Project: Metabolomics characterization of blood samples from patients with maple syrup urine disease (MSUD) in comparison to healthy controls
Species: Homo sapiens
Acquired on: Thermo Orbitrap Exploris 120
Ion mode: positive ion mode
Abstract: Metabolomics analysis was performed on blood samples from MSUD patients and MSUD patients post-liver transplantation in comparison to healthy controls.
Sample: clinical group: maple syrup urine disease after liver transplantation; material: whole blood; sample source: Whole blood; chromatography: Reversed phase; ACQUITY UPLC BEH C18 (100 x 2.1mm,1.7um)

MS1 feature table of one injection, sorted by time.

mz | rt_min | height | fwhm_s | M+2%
204.9668 | 0.27 | 1.9e5 | 12 | -
280.8677 | 0.27 | 1.3e5 | 3 | -
177.9563 | 0.28 | 4.1e5 | 20 | -
74.0964 | 0.35 | 9.2e5 | 14 | -
102.1154 | 0.37 | 1.0e6 | 4 | -
93.6020 | 0.37 | 1.2e6 | 3 | -
86.9928 | 0.38 | 1.5e6 | 1 | -
110.0087 | 0.38 | 5.7e5 | 1 | -
71.0729 | 0.38 | 1.7e5 | 4 | -
305.1482 | 0.38 | 1.9e5 | 2 | -
315.0673 | 0.39 | 2.0e5 | 3 | -
166.0260 | 0.39 | 1.5e5 | 2 | -
148.0271 | 0.39 | 3.8e5 | 2 | -
175.0313 | 0.39 | 2.5e5 | 3 | -
204.9285 | 0.39 | 2.5e5 | 3 | -
158.0372 | 0.39 | 2.3e5 | 3 | -
112.1123 | 0.39 | 2.1e5 | 4 | -
204.2201 | 0.39 | 1.9e5 | 4 | -
202.4688 | 0.39 | 1.8e5 | 2 | -
195.0213 | 0.39 | 1.5e5 | 2 | -
263.0029 | 0.39 | 1.8e5 | 2 | -
293.8981 | 0.39 | 1.5e5 | 2 | -
147.1622 | 0.39 | 1.4e5 | 4 | -
204.2264 | 0.40 | 1.2e6 | 4 | -
249.9256 | 0.40 | 7.0e5 | 2 | -
81.5206 | 0.40 | 6.5e5 | 2 | -
221.9307 | 0.40 | 4.0e5 | 3 | -
237.9083 | 0.40 | 2.3e5 | 2 | -
265.9032 | 0.40 | 2.1e5 | 3 | -
124.9739 | 0.40 | 1.7e5 | 2 | -
333.8782 | 0.40 | 1.7e5 | 2 | -
317.9005 | 0.40 | 1.6e5 | 2 | -
273.9495 | 0.40 | 1.6e5 | 2 | -
181.0017 | 0.40 | 1.3e5 | 2 | -
222.9392 | 0.40 | 1.3e5 | 2 | -
177.0243 | 0.40 | 6.7e5 | 3 | 19
119.0191 | 0.40 | 5.7e5 | 3 | -
138.9915 | 0.40 | 4.4e5 | 3 | -
142.0350 | 0.40 | 4.4e5 | 3 | -
248.9005 | 0.40 | 3.5e5 | 2 | -
175.0255 | 0.40 | 2.8e5 | 3 | -
190.9886 | 0.40 | 2.6e5 | 2 | -
163.0277 | 0.40 | 2.5e5 | 2 | -
79.5194 | 0.40 | 2.5e5 | 2 | -
189.0070 | 0.40 | 2.3e5 | 3 | -
260.0102 | 0.40 | 2.0e5 | 2 | -
471.2075 | 0.40 | 2.0e5 | 2 | -
262.0063 | 0.40 | 1.8e5 | 2 | -
244.9463 | 0.40 | 1.8e5 | 2 | -
189.0608 | 0.40 | 1.7e5 | 2 | -
263.0099 | 0.40 | 1.6e5 | 2 | -
74.0600 | 0.40 | 1.4e5 | 2 | -
227.9444 | 0.40 | 1.3e5 | 2 | -
109.0053 | 0.40 | 1.3e5 | 2 | -
258.9778 | 0.40 | 1.3e5 | 2 | -
124.0148 | 0.41 | 1.6e6 | 3 | -
171.9917 | 0.41 | 1.5e6 | 3 | -
221.9818 | 0.41 | 1.2e6 | 2 | -
145.0346 | 0.41 | 1.2e6 | 3 | -
147.0251 | 0.41 | 1.1e6 | 3 | -
239.9666 | 0.41 | 9.7e5 | 3 | -
162.0074 | 0.41 | 9.2e5 | 2 | -
147.0139 | 0.41 | 9.0e5 | 3 | 21
223.9889 | 0.41 | 7.1e5 | 2 | -
147.0502 | 0.41 | 7.1e5 | 3 | -
106.9634 | 0.41 | 6.7e5 | 3 | -
88.9527 | 0.41 | 6.0e5 | 2 | -
165.0244 | 0.41 | 5.2e5 | 3 | -
144.9921 | 0.41 | 5.2e5 | 2 | -
261.0054 | 0.41 | 4.6e5 | 2 | -
161.0121 | 0.41 | 4.5e5 | 2 | -
190.0022 | 0.41 | 4.3e5 | 2 | -
173.0295 | 0.41 | 3.7e5 | 2 | -
173.0659 | 0.41 | 3.5e5 | 3 | -
147.9897 | 0.41 | 3.4e5 | 1 | -
163.0026 | 0.41 | 3.2e5 | 3 | -
160.9931 | 0.41 | 3.0e5 | 3 | -
255.9390 | 0.41 | 2.8e5 | 3 | -
161.0295 | 0.41 | 2.6e5 | 2 | -
231.0350 | 0.41 | 2.1e5 | 2 | -
224.9897 | 0.41 | 2.1e5 | 2 | -
274.9924 | 0.41 | 2.1e5 | 2 | -
426.9008 | 0.41 | 2.1e5 | 2 | -
414.8835 | 0.41 | 2.1e5 | 2 | -
382.9286 | 0.41 | 2.0e5 | 2 | -
262.9560 | 0.41 | 1.8e5 | 2 | -
334.9615 | 0.41 | 1.7e5 | 2 | -
204.9681 | 0.41 | 1.7e5 | 2 | -
118.0351 | 0.41 | 1.7e5 | 2 | -
72.0808 | 0.41 | 1.6e5 | 3 | -
164.0403 | 0.41 | 1.6e5 | 2 | -
259.9746 | 0.41 | 1.6e5 | 2 | -
198.5405 | 0.41 | 1.5e5 | 2 | -
184.9601 | 0.41 | 1.5e5 | 2 | -
253.9317 | 0.41 | 1.4e5 | 2 | -
428.8983 | 0.41 | 1.3e5 | 2 | -
468.9135 | 0.41 | 1.3e5 | 1 | -
68.9821 | 0.41 | 1.3e6 | 2 | -
143.0016 | 0.41 | 7.9e5 | 2 | -
288.9560 | 0.41 | 6.5e5 | 2 | -
